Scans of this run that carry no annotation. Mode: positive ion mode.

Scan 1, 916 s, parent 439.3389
437.195 100
439.340 98
437.273 18
437.326 16
129.996 15
315.125 14
125.096 14
251.110 12
189.010 11
215.026 11
186.039 10
233.007 10
163.000 10
332.221 10
353.185 10
398.403 10
260.120 9
421.235 9
375.289 9
116.992 8
132.982 8
140.041 8

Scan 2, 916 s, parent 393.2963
149.023 100
150.026 16
181.053 6
116.054 5
117.959 4
128.146 4
276.165 4
167.035 4
393.301 4
281.172 4
121.030 3
217.087 3

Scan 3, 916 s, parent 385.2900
385.292 100
214.158 24
116.051 6
383.315 2
215.166 2
199.140 1
294.338 1
120.080 1
211.937 1
200.141 1
214.082 1
183.997 1
201.934 1
294.365 1
329.192 1
131.087 1
158.099 1
318.231 1
122.065 1
216.959 1
229.110 1

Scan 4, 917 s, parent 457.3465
457.350 100
455.359 8
320.257 3
129.985 1
167.114 1
168.987 1
211.138 1
455.185 1
455.445 1
400.256 1
455.263 1
422.293 1
183.076 1
102.088 1
302.252 1
417.142 1
411.213 1
211.001 1
296.291 1
318.233 1
202.997 1
246.101 1

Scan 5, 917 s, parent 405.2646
196.111 100
293.142 85
119.088 36
98.031 35
129.987 35
390.229 33
174.124 32
197.115 32
142.061 32
294.139 29
362.941 25
211.137 25
133.084 22
171.059 22
392.422 22
155.060 21
214.195 20
161.018 19
199.100 19
149.018 19
403.340 19
200.134 18

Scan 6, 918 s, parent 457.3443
457.350 100
455.361 6
455.330 3
315.114 1
320.265 1
302.244 1
214.158 1
118.978 1
119.084 1
348.112 1
315.141 1
319.235 1
150.099 1
309.316 1
353.220 1
440.221 1
130.997 1
219.175 1
188.018 1
371.219 1
97.101 1
413.327 1

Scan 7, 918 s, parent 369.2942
369.293 100
324.329 50
325.331 33
158.108 10
199.967 9
148.001 8
283.276 8
258.232 8
367.302 8
138.051 8
129.061 7
111.044 7
172.110 7
226.215 7
112.125 7
326.328 7
156.138 7
257.135 7
325.178 7
113.060 7
263.149 7
285.163 7

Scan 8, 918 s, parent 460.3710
458.349 100
458.280 20
302.244 15
457.393 6
303.259 5
457.339 5
135.081 4
413.192 4
182.076 3
195.066 3
318.243 3
119.090 3

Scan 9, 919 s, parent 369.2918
369.296 100
324.327 31
283.265 11
158.096 11
325.323 9
101.063 8
121.062 8
152.070 6
128.983 6
272.198 6
232.096 5
254.320 5
326.343 5
250.985 5
341.127 5
107.085 5
250.152 5
126.969 5
283.294 5
353.233 5
154.126 5
326.316 5

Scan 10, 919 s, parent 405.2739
196.108 100
293.136 58
119.087 41
197.114 25
155.069 19
318.240 18
142.058 16
171.063 16
129.992 15
174.126 13
403.305 13
331.208 13
334.234 12
151.032 12
392.226 12
109.105 11
390.215 11
336.249 10
133.086 10
289.193 9
347.212 9
403.235 9

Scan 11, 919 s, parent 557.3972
557.402 100
555.425 47

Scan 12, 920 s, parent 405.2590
405.261 100
196.114 7
119.085 6
293.139 4
336.248 2
112.049 2
284.261 2
197.115 2
98.030 2
155.065 2
156.073 1
129.982 1
283.270 1
140.016 1
362.918 1
111.049 1
171.060 1
163.043 1
293.178 1
135.087 1
142.057 1
253.119 1

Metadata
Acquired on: compact
Study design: Wild type and laeA regulator mutant Penicillium solitum were grown on cheese curd agar and extracted with acetonitrile. The design compares the secondary metabolite profiles of the mutant with wild type, with an uninoculated agar control.
Run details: run type: blank; method: LC-MS/MS, Bruker compact
Data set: 20200304 WT laeA P.solitum extracts
